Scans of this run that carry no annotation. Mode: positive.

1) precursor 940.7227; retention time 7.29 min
      Ion m/z Rel. Int. (%)
---------------------------
       94.075            30
      119.086           100
      161.127            24
      175.138            33
      215.176            24
      265.193            80
      311.252            73
      578.531            19
      599.504            56
      605.530            75
      615.827            22
      625.518            32
      646.486            27
      666.928            29
      940.733            51

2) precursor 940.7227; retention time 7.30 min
      Ion m/z Rel. Int. (%)
---------------------------
      578.519            16
      592.449            28
      603.544            18
      639.496            28
      645.535             9
      691.644            11
      905.764            21
      923.726            22
      940.723           100

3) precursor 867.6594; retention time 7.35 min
      Ion m/z Rel. Int. (%)
---------------------------
      106.074            36
      247.203             9
      319.223             7
      545.435             7
      569.440            12
      577.513            11
      585.451            13
      611.471            26
      849.726            11
      867.647           100

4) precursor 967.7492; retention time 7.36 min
      Ion m/z Rel. Int. (%)
---------------------------
       81.071            81
      190.126            85
      293.290            31
      323.185            82
      337.275            21
      367.227            84
      578.609            68
      622.522            96
      629.549            41
      641.546            81
      685.481            47
      851.701            74
      907.735           100

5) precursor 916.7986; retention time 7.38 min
      Ion m/z Rel. Int. (%)
---------------------------
       93.067            62
      201.161            47
      210.119            22
      283.205            34
      286.224            40
      297.078            58
      342.017            28
      355.067            25
      371.102            56
      429.091            31
      431.096            26
      447.119            32
      519.403            20
      596.478            19
      600.510            24
      601.521            29
      615.498            21
      616.494            37
      619.532            35
      881.751            55
      899.758            26
      916.786           100

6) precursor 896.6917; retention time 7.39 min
      Ion m/z Rel. Int. (%)
---------------------------
      101.096             7
      292.195             9
      611.461            10
      673.936            11
      878.781            12
      896.684           100

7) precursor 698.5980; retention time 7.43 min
      Ion m/z Rel. Int. (%)
---------------------------
       85.102           100
       89.005            52
      123.008            16
      216.182            37
      300.291            23
      375.292            55
      429.304            37
      680.688            18

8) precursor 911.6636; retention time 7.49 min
      Ion m/z Rel. Int. (%)
---------------------------
      261.262           100
      551.502            14
      576.503            40

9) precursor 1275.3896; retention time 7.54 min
      Ion m/z Rel. Int. (%)
---------------------------
       90.091             6
      147.065             6
      221.085            22
      281.050            42
      295.105            16
      326.964             6
      341.016             7
      355.070            43
      369.122            15
      429.090           100
      489.050             4
      503.107            22
      577.126            21
      725.173             3

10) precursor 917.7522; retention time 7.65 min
      Ion m/z Rel. Int. (%)
---------------------------
       95.088            59
      117.072            74
      147.078            37
      150.134            89
      187.146           100
      261.217            69
      285.220            41
      293.231            17
      573.485            37
      599.497            31
      617.519            25
      618.519            36
      621.491            33

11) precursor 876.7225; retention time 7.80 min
      Ion m/z Rel. Int. (%)
---------------------------
      575.512            40
      577.516            86
      578.525           100
      579.504            58
      601.515            17
      603.492            37
      604.533            95
      805.424            99
      876.718            29

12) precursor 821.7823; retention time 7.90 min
      Ion m/z Rel. Int. (%)
---------------------------
       69.069            11
      127.111             5
      163.154             5
      313.270             7
      523.474            87
      549.488           100
      550.977             3
      551.505            56
      576.496            10
      577.521            31

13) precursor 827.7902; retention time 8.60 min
      Ion m/z Rel. Int. (%)
---------------------------
       83.084            20
      524.319            16
      553.510           100
      554.496            17

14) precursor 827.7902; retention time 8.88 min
      Ion m/z Rel. Int. (%)
---------------------------
      184.074            14
      241.242             5
      553.510           100
      554.511            13

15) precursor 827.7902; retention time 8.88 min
      Ion m/z Rel. Int. (%)
---------------------------
      553.511           100
      554.518            12
      769.510             3

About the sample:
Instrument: 6560 Q-TOF LC/MS
Study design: Untargeted LC-HRMS lipidomics platform applied to zebrafish liver tissue.
Run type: pooled QC
Data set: Lipidomics of zebrafish liver tissues
Repository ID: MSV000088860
